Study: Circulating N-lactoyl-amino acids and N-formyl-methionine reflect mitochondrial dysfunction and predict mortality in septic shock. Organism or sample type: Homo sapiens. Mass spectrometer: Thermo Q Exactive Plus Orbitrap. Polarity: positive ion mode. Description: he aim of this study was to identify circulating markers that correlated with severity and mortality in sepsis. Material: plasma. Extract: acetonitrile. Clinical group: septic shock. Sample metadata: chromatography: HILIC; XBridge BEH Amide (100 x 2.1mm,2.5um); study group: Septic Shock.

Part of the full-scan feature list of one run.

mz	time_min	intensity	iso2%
128.107	6.51	4.5e4	-
244.141	6.51	4.5e4	-
118.069	6.51	3.8e4	-
298.053	6.53	7.5e5	9
276.119	6.53	6.4e5	-
132.077	6.53	4.6e5	-
114.066	6.53	2.7e5	-
329.157	6.53	1.8e5	-
166.916	6.53	1.0e5	-
298.101	6.53	1.0e5	-
81.045	6.53	8.0e4	-
98.071	6.53	6.9e4	-
115.050	6.53	5.9e4	-
89.071	6.53	5.0e4	-
122.071	6.53	4.3e4	-
262.888	6.55	1.2e6	-
284.870	6.55	5.8e5	-
84.044	6.55	5.5e5	-
204.913	6.55	4.9e5	-
306.852	6.55	4.4e5	-
246.924	6.55	3.6e5	-
404.819	6.55	2.5e5	-
183.965	6.55	2.4e5	-
426.801	6.55	1.8e5	-
180.894	6.55	1.6e5	-
144.934	6.55	1.4e5	-
346.844	6.55	1.3e5	-
435.017	6.55	1.2e5	-
456.998	6.55	1.1e5	-
388.855	6.55	1.0e5	-
158.913	6.55	9.6e4	-
412.816	6.55	9.0e4	-
106.050	6.55	8.2e4	-
238.092	6.55	8.2e4	-
363.224	6.55	7.5e4	-
413.034	6.55	7.3e4	-
478.980	6.55	7.2e4	-
230.116	6.55	7.1e4	-
328.927	6.55	7.1e4	-
330.599	6.55	7.0e4	-
292.103	6.55	6.4e4	-
300.844	6.55	5.6e4	-
144.065	6.55	5.0e4	-
428.848	6.55	4.9e4	-
322.826	6.55	4.7e4	-
251.139	6.55	4.6e4	-
96.044	6.55	4.3e4	-
116.107	6.55	4.2e4	-
285.119	6.55	4.1e4	-
311.124	6.55	4.1e4	-
231.098	6.55	3.8e4	-
279.159	6.55	3.5e4	-
290.269	6.55	3.2e4	-
205.118	6.57	7.1e5	-
172.072	6.57	5.5e5	-
143.118	6.57	4.4e5	-
75.055	6.57	3.4e5	-
270.885	6.57	2.3e5	-
144.982	6.57	2.3e5	-
286.916	6.57	1.7e5	-
125.071	6.57	1.5e5	-
136.022	6.57	1.3e5	-
146.980	6.57	1.0e5	-
244.129	6.57	6.8e4	-
171.076	6.57	6.2e4	-
500.962	6.57	5.2e4	-
220.887	6.57	4.9e4	-
214.090	6.57	4.7e4	-
120.056	6.57	4.4e4	-
130.159	6.57	4.4e4	-
138.066	6.57	4.3e4	-
192.050	6.57	3.7e4	-
496.798	6.57	3.7e4	-
116.082	6.57	3.3e4	-
74.096	6.59	5.4e5	-
310.877	6.59	1.6e5	-
188.176	6.59	1.5e5	-
99.067	6.59	6.5e4	-
262.176	6.59	6.4e4	-
375.098	6.59	5.0e4	-
136.062	6.59	4.8e4	-
129.102	6.59	3.1e4	-
122.081	6.61	8.0e5	-
180.088	6.61	7.5e5	-
88.076	6.61	4.4e5	-
100.112	6.61	1.9e5	-
340.882	6.61	9.3e4	-
175.119	6.61	5.2e4	-
100.039	6.61	4.3e4	-
131.081	6.63	5.4e5	-
257.074	6.63	4.6e5	-
124.087	6.63	2.8e5	-
143.081	6.63	2.0e5	-
120.066	6.63	1.0e5	-
158.092	6.65	3.0e5	-
145.097	6.65	2.0e5	-
157.061	6.65	1.5e5	-
78.768	6.67	3.9e5	-
937.207	6.67	2.8e5	-
203.103	6.67	2.0e5	-
